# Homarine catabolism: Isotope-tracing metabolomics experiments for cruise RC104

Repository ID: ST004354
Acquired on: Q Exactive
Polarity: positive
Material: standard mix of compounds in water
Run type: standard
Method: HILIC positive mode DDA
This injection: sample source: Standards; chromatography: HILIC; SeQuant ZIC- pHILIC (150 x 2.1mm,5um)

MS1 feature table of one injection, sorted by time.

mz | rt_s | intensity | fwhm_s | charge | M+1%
125.107 | 1358 | 8.6e3 | 13 | - | -
333.931 | 1358 | 7.4e3 | 12 | - | -
242.011 | 1359 | 7.8e3 | 52 | - | -
146.081 | 1359 | 7.2e3 | 7 | - | -
144.102 | 1359 | 6.8e3 | 14 | - | -
126.066 | 1359 | 6.7e3 | 15 | - | -
104.908 | 1359 | 6.6e3 | 11 | - | -
200.951 | 1361 | 1.1e4 | 71 | - | -
254.919 | 1361 | 8.8e3 | 50 | - | -
196.975 | 1361 | 7.9e3 | 25 | - | -
229.072 | 1361 | 7.5e3 | 15 | - | -
140.082 | 1361 | 7.1e3 | 6 | - | -
228.232 | 1361 | 6.6e3 | 8 | - | -
144.037 | 1362 | 1.2e4 | 45 | - | -
182.966 | 1362 | 1.0e4 | 102 | - | -
390.939 | 1362 | 7.4e3 | 18 | - | -
114.066 | 1362 | 7.3e3 | 50 | - | -
225.984 | 1362 | 7.3e3 | 14 | - | -
174.124 | 1364 | 7.4e3 | 11 | - | -
378.955 | 1364 | 7.1e3 | 11 | - | -
128.143 | 1364 | 7.0e3 | 33 | - | -
254.966 | 1364 | 6.9e3 | 22 | - | -
350.918 | 1364 | 6.7e3 | 16 | - | -
142.048 | 1365 | 1.2e4 | 18 | - | -
218.949 | 1366 | 9.7e3 | 77 | - | -
226.053 | 1366 | 8.0e3 | 37 | - | -
156.987 | 1366 | 7.5e3 | 19 | - | -
109.102 | 1366 | 7.1e3 | 92 | - | -
219.983 | 1368 | 2.2e4 | 346 | - | -
261.018 | 1369 | 1.7e4 | 64 | - | -
105.074 | 1369 | 9.5e3 | 14 | - | -
436.342 | 1370 | 2.9e4 | 12 | - | -
217.008 | 1370 | 2.8e4 | 460 | - | -
402.394 | 1370 | 2.1e4 | 12 | - | -
338.341 | 1370 | 2.0e4 | 8 | - | -
332.279 | 1370 | 9.0e3 | 22 | - | -
252.144 | 1370 | 8.1e3 | 31 | - | -
223.021 | 1370 | 7.7e3 | 14 | - | -
301.976 | 1372 | 7.8e3 | 16 | - | -
263.972 | 1372 | 6.7e3 | 22 | - | -
166.073 | 1372 | 6.7e3 | 25 | - | -
304.987 | 1373 | 2.0e4 | 213 | - | -
122.969 | 1373 | 2.0e4 | 7 | - | -
200.997 | 1373 | 1.1e4 | 187 | - | -
162.045 | 1373 | 9.7e3 | 69 | - | -
214.936 | 1373 | 8.8e3 | 22 | - | -
226.180 | 1373 | 8.3e3 | 33 | - | -
257.986 | 1374 | 3.4e4 | 316 | - | -
156.991 | 1374 | 3.0e4 | 8 | - | -
104.107 | 1374 | 1.9e4 | 22 | - | -
289.010 | 1374 | 1.4e4 | 34 | - | -
341.938 | 1374 | 1.1e4 | 143 | - | -
214.939 | 1374 | 1.1e4 | 54 | - | -
164.136 | 1374 | 1.0e4 | 114 | - | -
246.021 | 1374 | 8.8e3 | 23 | - | -
172.116 | 1374 | 8.7e3 | 10 | - | -
112.051 | 1374 | 8.7e3 | 66 | - | -
87.056 | 1374 | 8.6e3 | 93 | - | -
158.015 | 1376 | 3.2e4 | 95 | - | -
241.010 | 1376 | 3.0e4 | 57 | - | -
249.981 | 1376 | 2.7e4 | 88 | - | -
156.003 | 1376 | 2.4e4 | 60 | - | -
375.943 | 1376 | 1.0e4 | 117 | - | -
124.097 | 1376 | 9.3e3 | 29 | - | -
89.060 | 1376 | 7.8e3 | 93 | - | -
206.102 | 1376 | 7.5e3 | 14 | - | -
352.980 | 1376 | 7.0e3 | 11 | - | -
205.991 | 1377 | 1.9e4 | 128 | - | -
449.911 | 1377 | 1.2e4 | 48 | - | -
81.521 | 1377 | 1.2e4 | 29 | - | -
60.064 | 1377 | 9.5e3 | 11 | - | -
173.017 | 1377 | 9.1e3 | 83 | - | -
167.107 | 1377 | 7.3e3 | 26 | - | -
471.893 | 1377 | 6.7e3 | 18 | - | -
149.060 | 1379 | 8.0e3 | 11 | - | -
153.051 | 1379 | 7.8e3 | 16 | - | -
152.128 | 1379 | 7.7e3 | 7 | - | -
123.112 | 1380 | 2.0e4 | 18 | - | -
214.254 | 1380 | 9.7e3 | 35 | - | -
96.056 | 1380 | 8.5e3 | 11 | - | -
74.131 | 1380 | 8.5e3 | 18 | - | -
198.009 | 1381 | 2.8e4 | 11 | - | -
223.993 | 1381 | 9.2e3 | 15 | - | -
214.901 | 1381 | 8.2e3 | 21 | - | -
350.918 | 1381 | 7.7e3 | 7 | - | -
174.013 | 1381 | 6.6e3 | 17 | - | -
204.994 | 1383 | 1.9e4 | 64 | - | -
344.955 | 1383 | 1.1e4 | 80 | - | -
397.971 | 1383 | 9.1e3 | 10 | - | -
362.927 | 1383 | 8.6e3 | 15 | - | -
243.008 | 1383 | 8.0e3 | 40 | - | -
165.064 | 1384 | 2.7e4 | 71 | - | -
160.004 | 1384 | 2.6e4 | 64 | - | -
314.001 | 1384 | 2.6e4 | 61 | - | -
183.078 | 1384 | 1.2e4 | 113 | - | -
390.939 | 1384 | 1.0e4 | 24 | - | -
146.081 | 1384 | 9.9e3 | 8 | - | -
145.934 | 1384 | 9.7e3 | 43 | - | -
415.932 | 1384 | 9.0e3 | 10 | - | -
203.007 | 1384 | 7.8e3 | 15 | - | -
327.944 | 1384 | 7.7e3 | 16 | - | -
198.009 | 1385 | 2.8e4 | 31 | - | -
222.004 | 1385 | 9.4e3 | 49 | - | -
200.042 | 1387 | 2.0e4 | 60 | - | -
345.942 | 1387 | 1.1e4 | 71 | - | -
301.952 | 1387 | 1.0e4 | 32 | - | -
300.965 | 1387 | 9.6e3 | 57 | - | -
156.983 | 1388 | 2.5e4 | 38 | - | -
241.019 | 1388 | 2.3e4 | 50 | - | -
143.154 | 1388 | 1.8e4 | 54 | - | -
142.048 | 1388 | 1.6e4 | 16 | - | -
259.984 | 1388 | 1.4e4 | 58 | - | -
412.947 | 1388 | 1.4e4 | 40 | - | -
433.933 | 1388 | 1.2e4 | 80 | - | -
72.049 | 1388 | 7.9e3 | 23 | - | -
123.015 | 1388 | 7.0e3 | 40 | - | -
242.996 | 1388 | 7.0e3 | 17 | - | -
233.972 | 1390 | 2.0e4 | 57 | - | -
123.113 | 1390 | 1.8e4 | 9 | - | -
159.113 | 1390 | 9.5e3 | 10 | - | -
289.984 | 1390 | 9.1e3 | 5 | - | -
132.150 | 1390 | 8.9e3 | 11 | - | -
184.181 | 1390 | 8.0e3 | 30 | - | -
229.950 | 1391 | 1.0e4 | 46 | - | -
73.078 | 1391 | 8.5e3 | 12 | - | -
347.000 | 1391 | 7.8e3 | 14 | - | -
99.988 | 1392 | 1.4e4 | 33 | - | -
138.027 | 1392 | 1.3e4 | 47 | - | -
75.094 | 1392 | 1.2e4 | 79 | - | -
512.895 | 1392 | 9.6e3 | 19 | - | -
175.990 | 1392 | 8.2e3 | 29 | - | -
185.026 | 1392 | 8.0e3 | 24 | - | -
99.092 | 1392 | 7.8e3 | 53 | - | -
184.075 | 1394 | 1.2e4 | 69 | - | -
84.058 | 1394 | 1.1e4 | 9 | - | -
186.036 | 1394 | 8.8e3 | 11 | - | -
149.117 | 1394 | 8.5e3 | 27 | - | -
501.914 | 1394 | 8.3e3 | 19 | - | -
165.064 | 1395 | 3.1e4 | 11 | - | -
271.008 | 1395 | 1.2e4 | 64 | - | -
142.004 | 1395 | 1.2e4 | 52 | - | -
477.923 | 1395 | 9.7e3 | 13 | - | -
161.041 | 1395 | 9.5e3 | 23 | - | -
198.012 | 1395 | 9.4e3 | 36 | - | -
110.060 | 1395 | 7.9e3 | 20 | - | -
223.021 | 1395 | 7.2e3 | 16 | - | -
144.102 | 1395 | 7.0e3 | 7 | - | -
215.146 | 1396 | 2.7e4 | 22 | - | -
227.018 | 1396 | 1.8e4 | 41 | - | -
307.956 | 1396 | 1.2e4 | 43 | - | -
175.054 | 1396 | 8.7e3 | 8 | - | -
182.165 | 1396 | 8.1e3 | 16 | - | -
256.976 | 1396 | 7.7e3 | 28 | - | -
260.021 | 1398 | 1.3e4 | 57 | - | -
142.048 | 1398 | 1.3e4 | 9 | - | -
213.282 | 1398 | 1.0e4 | 53 | - | -
174.124 | 1398 | 9.7e3 | 9 | - | -
83.086 | 1398 | 9.3e3 | 41 | - | -
224.987 | 1398 | 8.9e3 | 12 | - | -
254.966 | 1398 | 8.6e3 | 39 | - | -
117.111 | 1398 | 8.4e3 | 25 | - | -
122.072 | 1398 | 7.5e3 | 20 | - | -
139.029 | 1399 | 1.5e4 | 145 | - | -
95.546 | 1399 | 1.1e4 | 31 | - | -
241.155 | 1399 | 1.0e4 | 71 | - | -
228.196 | 1399 | 7.4e3 | 7 | - | -
216.005 | 1399 | 7.3e3 | 12 | - | -
215.961 | 1399 | 6.7e3 | 34 | - | -
165.064 | 1400 | 2.8e4 | 5 | - | -
437.996 | 1400 | 1.2e4 | 48 | - | -
414.980 | 1400 | 1.1e4 | 38 | - | -
196.975 | 1400 | 1.1e4 | 5 | - | -
152.128 | 1400 | 9.1e3 | 16 | - | -
166.073 | 1400 | 8.7e3 | 9 | - | -
167.043 | 1400 | 8.3e3 | 24 | - | -
471.893 | 1400 | 8.3e3 | 11 | - | -
269.974 | 1400 | 8.1e3 | 9 | - | -
273.951 | 1400 | 7.9e3 | 7 | - | -
200.034 | 1400 | 6.6e3 | 15 | - | -
236.074 | 1402 | 2.8e4 | 9 | - | -
156.983 | 1402 | 2.6e4 | 18 | - | -
77.039 | 1402 | 1.5e4 | 41 | - | -
496.917 | 1402 | 1.1e4 | 13 | - | -
122.688 | 1402 | 1.0e4 | 61 | - | -
141.005 | 1402 | 7.2e3 | 7 | - | -
270.011 | 1404 | 1.0e4 | 76 | - | -
222.057 | 1404 | 9.4e3 | 27 | - | -
152.965 | 1404 | 8.8e3 | 12 | - | -
165.064 | 1406 | 2.1e4 | 39 | - | -
248.984 | 1406 | 2.0e4 | 113 | - | -
224.037 | 1406 | 9.6e3 | 11 | - | -
289.000 | 1406 | 8.2e3 | 31 | - | -
193.992 | 1406 | 7.8e3 | 32 | - | -
265.994 | 1406 | 6.6e3 | 13 | - | -
173.017 | 1407 | 1.2e4 | 24 | - | -
229.072 | 1407 | 1.1e4 | 28 | - | -
99.100 | 1407 | 1.0e4 | 21 | - | -
203.007 | 1407 | 8.6e3 | 12 | - | -
126.066 | 1407 | 8.3e3 | 11 | - | -
98.990 | 1408 | 7.3e3 | 22 | - | -
